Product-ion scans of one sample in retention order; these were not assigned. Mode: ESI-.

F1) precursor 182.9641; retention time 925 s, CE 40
(66.0872 35.3%)
(90.9235 83.5%)
(95.0138 45.4%)
(109.0170 36.9%)
(123.0087 100.0%)
(153.0070 82.3%)

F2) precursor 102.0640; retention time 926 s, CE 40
(73.0294 75.2%)
(102.0637 100.0%)

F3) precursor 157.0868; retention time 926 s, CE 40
(78.9590 100.0%)

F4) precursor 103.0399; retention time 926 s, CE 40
(61.8119 100.0%)
(67.3154 83.0%)
(72.3325 91.3%)
(80.0814 89.2%)

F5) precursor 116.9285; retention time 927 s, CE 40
(53.6122 6.5%)
(67.5079 6.5%)
(73.1083 7.6%)
(91.5163 6.3%)
(100.9259 100.0%)

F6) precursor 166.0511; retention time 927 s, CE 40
(68.9956 3.5%)
(79.9573 49.7%)
(80.9652 3.6%)
(136.0528 6.6%)
(150.0094 5.2%)
(166.0540 100.0%)

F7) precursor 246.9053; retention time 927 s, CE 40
(78.9587 9.1%)
(138.0113 4.4%)
(246.9055 100.0%)

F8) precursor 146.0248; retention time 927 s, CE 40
(58.8551 17.1%)
(75.0726 19.7%)
(78.7103 14.8%)
(80.4149 17.9%)
(94.6223 18.7%)
(100.8074 14.9%)
(146.0251 100.0%)

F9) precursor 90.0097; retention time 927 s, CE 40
(90.0097 100.0%)

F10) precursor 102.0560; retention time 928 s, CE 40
(102.0567 56.8%)
(102.0642 100.0%)

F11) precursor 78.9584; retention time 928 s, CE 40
(78.9189 2.8%)
(78.9590 100.0%)

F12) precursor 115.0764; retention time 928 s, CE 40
(56.1674 14.1%)
(87.2873 15.5%)
(88.4869 17.8%)
(99.9256 100.0%)

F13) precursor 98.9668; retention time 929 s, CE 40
(57.0344 100.0%)
(60.8424 61.2%)
(67.7948 54.0%)
(76.9588 56.8%)

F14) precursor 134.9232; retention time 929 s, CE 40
(93.0343 100.0%)
(107.0499 99.3%)

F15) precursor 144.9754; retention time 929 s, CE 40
(52.8811 84.3%)
(53.8020 91.3%)
(61.5537 100.0%)
(69.1138 96.7%)
(82.4109 86.1%)
(121.9854 98.4%)
(138.4148 90.1%)

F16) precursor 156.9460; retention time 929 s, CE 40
(78.9590 100.0%)
(156.9461 82.1%)

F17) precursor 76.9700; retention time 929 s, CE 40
(59.9671 1.6%)
(59.9851 2.3%)
(65.0318 1.0%)
(72.4310 1.1%)
(76.9700 100.0%)

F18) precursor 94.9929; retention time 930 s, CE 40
(76.9700 100.0%)
(78.9589 10.7%)
(94.9908 5.5%)

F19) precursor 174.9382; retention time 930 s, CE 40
(78.9590 44.9%)
(156.9460 100.0%)

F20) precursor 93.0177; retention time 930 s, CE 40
(65.0396 100.0%)
(73.0114 40.1%)
(74.9907 64.9%)
(76.9875 41.3%)

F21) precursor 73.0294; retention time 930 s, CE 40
(57.4940 1.2%)
(73.0294 100.0%)

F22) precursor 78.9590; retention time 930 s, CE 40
(78.9189 2.0%)
(78.9590 100.0%)

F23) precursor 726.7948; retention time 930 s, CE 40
(78.9590 6.5%)
(156.9463 8.3%)
(187.2076 3.3%)
(276.8906 8.1%)
(278.8695 18.8%)
(338.8600 9.2%)
(356.8556 45.7%)
(374.8680 100.0%)
(550.8336 15.4%)

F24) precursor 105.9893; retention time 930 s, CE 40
(59.9054 26.8%)
(59.9963 100.0%)
(78.9591 42.7%)

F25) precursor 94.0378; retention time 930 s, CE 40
(61.4900 2.2%)
(66.0348 8.5%)
(76.9701 11.1%)
(86.2908 2.0%)
(94.0378 100.0%)

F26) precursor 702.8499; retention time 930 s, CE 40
(119.0657 10.6%)
(132.0112 10.1%)
(156.9456 59.7%)
(174.9567 100.0%)
(334.9423 11.0%)
(350.9212 32.2%)
(425.2101 11.9%)
(439.4348 11.2%)
(658.4725 11.6%)

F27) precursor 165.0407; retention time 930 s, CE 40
(74.9906 8.0%)
(91.0218 4.8%)
(121.0297 18.8%)
(149.0095 100.0%)
(165.0409 20.2%)

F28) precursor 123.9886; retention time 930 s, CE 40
(94.0302 100.0%)

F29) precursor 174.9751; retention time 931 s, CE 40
(78.9590 43.7%)
(156.9461 100.0%)

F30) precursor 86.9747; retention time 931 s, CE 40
(78.9590 100.0%)

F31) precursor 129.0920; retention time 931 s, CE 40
(52.7051 8.7%)
(72.6704 9.9%)
(108.2985 8.3%)
(129.0922 100.0%)

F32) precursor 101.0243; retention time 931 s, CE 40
(53.4263 88.7%)
(54.6111 94.2%)
(60.2403 75.2%)
(99.1192 100.0%)

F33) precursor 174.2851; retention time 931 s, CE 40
(78.9590 41.1%)
(156.9461 100.0%)

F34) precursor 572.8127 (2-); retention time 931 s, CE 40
(100.4585 6.5%)
(155.0197 6.8%)
(156.9468 14.3%)
(188.1840 6.3%)
(216.9139 7.8%)
(230.7547 7.4%)
(265.2079 6.7%)
(276.8889 13.0%)
(338.8593 17.6%)
(356.8647 14.6%)
(360.5046 7.0%)
(374.8780 26.6%)
(378.8359 29.0%)
(396.8438 100.0%)
(502.5831 7.1%)
(554.8067 7.7%)
(572.8046 31.9%)
(590.9873 7.3%)

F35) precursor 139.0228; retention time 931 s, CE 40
(59.2163 17.2%)
(109.0251 66.1%)
(133.2490 19.1%)
(134.1790 19.7%)
(139.0233 100.0%)

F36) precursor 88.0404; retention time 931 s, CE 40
(78.9591 85.1%)
(80.9634 63.1%)
(88.0404 100.0%)

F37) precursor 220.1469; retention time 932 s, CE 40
(55.0364 1.0%)
(55.0444 0.9%)
(55.0468 0.9%)
(70.0103 0.8%)
(72.9463 0.7%)
(137.0255 0.7%)
(148.0531 6.3%)
(156.8251 0.7%)
(205.1236 30.8%)
(220.1476 100.0%)

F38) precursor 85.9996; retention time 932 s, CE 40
(50.3270 11.0%)
(85.9994 100.0%)

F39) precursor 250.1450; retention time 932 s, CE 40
(78.9590 20.1%)
(93.9486 1.9%)
(178.0514 8.7%)
(214.9289 1.9%)
(215.2673 1.7%)
(216.8508 6.8%)
(217.8483 4.5%)
(218.1189 3.4%)
(229.0983 1.7%)
(231.8736 14.1%)
(232.8727 4.6%)
(234.1138 4.7%)
(239.0075 2.0%)
(250.1451 100.0%)

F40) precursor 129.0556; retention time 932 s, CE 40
(57.3928 92.5%)
(76.5944 100.0%)
(114.3084 98.5%)

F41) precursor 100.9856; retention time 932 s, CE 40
(53.2758 79.5%)
(71.0382 78.3%)
(89.6603 75.5%)
(97.0657 96.1%)
(97.7041 100.0%)

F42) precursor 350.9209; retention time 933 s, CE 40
(78.9590 20.7%)
(156.9461 84.3%)
(174.9566 100.0%)

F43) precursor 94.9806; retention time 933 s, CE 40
(51.4462 4.5%)
(77.9695 100.0%)
(83.6507 4.9%)

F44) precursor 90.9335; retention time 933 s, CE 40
(59.9670 5.2%)
(74.9907 100.0%)
(90.9335 10.9%)

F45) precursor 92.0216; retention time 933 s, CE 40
(50.0254 6.9%)
(59.9670 12.5%)
(60.9665 11.2%)
(74.9905 31.3%)
(75.9901 100.0%)
(75.9942 18.3%)

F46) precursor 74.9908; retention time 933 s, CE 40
(59.9671 100.0%)
(73.0295 7.5%)
(74.9904 75.3%)
(74.9939 64.8%)

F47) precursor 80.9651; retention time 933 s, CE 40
(78.9591 42.1%)
(80.9652 100.0%)

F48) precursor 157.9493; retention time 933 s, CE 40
(78.9590 100.0%)
(79.9632 12.6%)
(85.1183 4.1%)
(157.9495 79.7%)

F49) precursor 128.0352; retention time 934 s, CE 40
(57.0870 38.4%)
(58.6378 45.6%)
(106.8879 44.5%)
(128.0356 100.0%)

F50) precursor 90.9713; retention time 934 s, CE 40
(59.9670 6.1%)
(74.9907 100.0%)

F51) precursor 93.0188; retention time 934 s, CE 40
(65.0395 96.9%)
(73.0114 40.3%)
(74.9907 100.0%)
(76.9874 71.4%)

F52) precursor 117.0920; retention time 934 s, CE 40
(51.0683 2.0%)
(96.8556 2.3%)
(99.9258 100.0%)
(100.9260 2.1%)

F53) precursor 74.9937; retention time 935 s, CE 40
(52.2803 3.1%)
(59.9671 100.0%)
(60.2517 3.2%)
(61.6947 2.8%)
(72.2452 2.9%)
(73.0294 4.7%)
(74.9905 74.3%)
(74.9940 56.8%)

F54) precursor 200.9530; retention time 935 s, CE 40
(52.9550 3.5%)
(78.9590 18.0%)
(100.8793 3.2%)
(125.0222 3.3%)
(156.9461 87.6%)
(182.9427 4.1%)
(200.9532 100.0%)

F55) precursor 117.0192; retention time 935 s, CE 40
(99.9258 100.0%)

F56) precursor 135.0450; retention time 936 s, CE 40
(78.9034 25.5%)
(135.0450 100.0%)

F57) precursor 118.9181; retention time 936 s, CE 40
(88.0623 4.8%)
(101.9243 16.5%)
(102.9232 8.3%)
(118.9182 100.0%)

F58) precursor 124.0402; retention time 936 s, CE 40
(54.9960 35.4%)
(78.9591 59.5%)
(85.0978 43.1%)
(94.0297 40.6%)
(124.0407 100.0%)

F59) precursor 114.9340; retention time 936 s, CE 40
(71.6002 7.1%)
(71.6049 6.8%)
(97.9313 35.7%)
(103.5622 6.8%)
(114.9339 100.0%)

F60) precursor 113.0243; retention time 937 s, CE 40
(59.5549 15.2%)
(64.3304 17.3%)
(68.9958 100.0%)

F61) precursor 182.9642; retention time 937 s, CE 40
(85.9652 37.8%)
(90.9236 100.0%)
(112.9854 39.4%)
(123.0092 60.1%)
(136.9294 37.9%)
(141.0027 37.4%)
(153.0067 78.6%)

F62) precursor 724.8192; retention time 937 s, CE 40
(52.9983 7.8%)
(60.0410 9.1%)
(78.9592 14.3%)
(156.9461 70.8%)
(174.9566 74.4%)
(336.0298 9.6%)
(336.8696 34.3%)
(350.9223 17.9%)
(354.8793 23.8%)
(372.8918 100.0%)
(472.0653 12.5%)
(548.8538 21.5%)
(670.2676 10.7%)

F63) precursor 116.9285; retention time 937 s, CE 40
(51.8419 6.6%)
(95.3079 8.0%)
(97.9540 6.8%)
(100.9258 100.0%)

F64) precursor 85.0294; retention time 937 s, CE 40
(54.1499 29.1%)
(55.7596 25.7%)
(57.2374 24.2%)
(68.7216 23.0%)
(85.0293 100.0%)

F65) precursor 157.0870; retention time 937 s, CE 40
(78.9590 100.0%)

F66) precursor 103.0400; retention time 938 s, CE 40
(50.6385 84.9%)
(55.2660 100.0%)
(68.6764 82.6%)

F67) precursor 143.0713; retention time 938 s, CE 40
(73.2002 79.8%)
(99.5061 83.2%)
(110.5827 100.0%)
(111.7297 76.1%)

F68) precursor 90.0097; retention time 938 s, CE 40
(90.0097 100.0%)

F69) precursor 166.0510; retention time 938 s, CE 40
(68.9957 2.8%)
(79.9573 55.7%)
(80.9650 2.5%)
(136.0531 5.2%)
(150.0088 4.5%)
(166.0539 100.0%)

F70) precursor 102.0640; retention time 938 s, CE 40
(73.0294 69.8%)
(102.0638 100.0%)

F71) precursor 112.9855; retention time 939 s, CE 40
(68.9957 100.0%)

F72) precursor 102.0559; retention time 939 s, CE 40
(50.6772 41.1%)
(72.6165 45.9%)
(81.0268 43.3%)
(85.5614 38.9%)
(98.5103 43.3%)
(102.0561 100.0%)

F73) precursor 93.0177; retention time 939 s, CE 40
(65.0396 100.0%)
(73.0115 34.6%)
(74.9907 94.9%)
(76.9876 60.0%)

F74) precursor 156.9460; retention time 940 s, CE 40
(78.9590 100.0%)
(156.9461 75.8%)

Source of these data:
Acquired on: Thermo Q Exactive HF-X Orbitrap
Run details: run type: pooled QC; method: negative ion data-dependent MS/MS; chromatography: HILIC; SeQuant ZIC- pHILIC (150 x 2.1mm,5um); material: Blood (serum)
Data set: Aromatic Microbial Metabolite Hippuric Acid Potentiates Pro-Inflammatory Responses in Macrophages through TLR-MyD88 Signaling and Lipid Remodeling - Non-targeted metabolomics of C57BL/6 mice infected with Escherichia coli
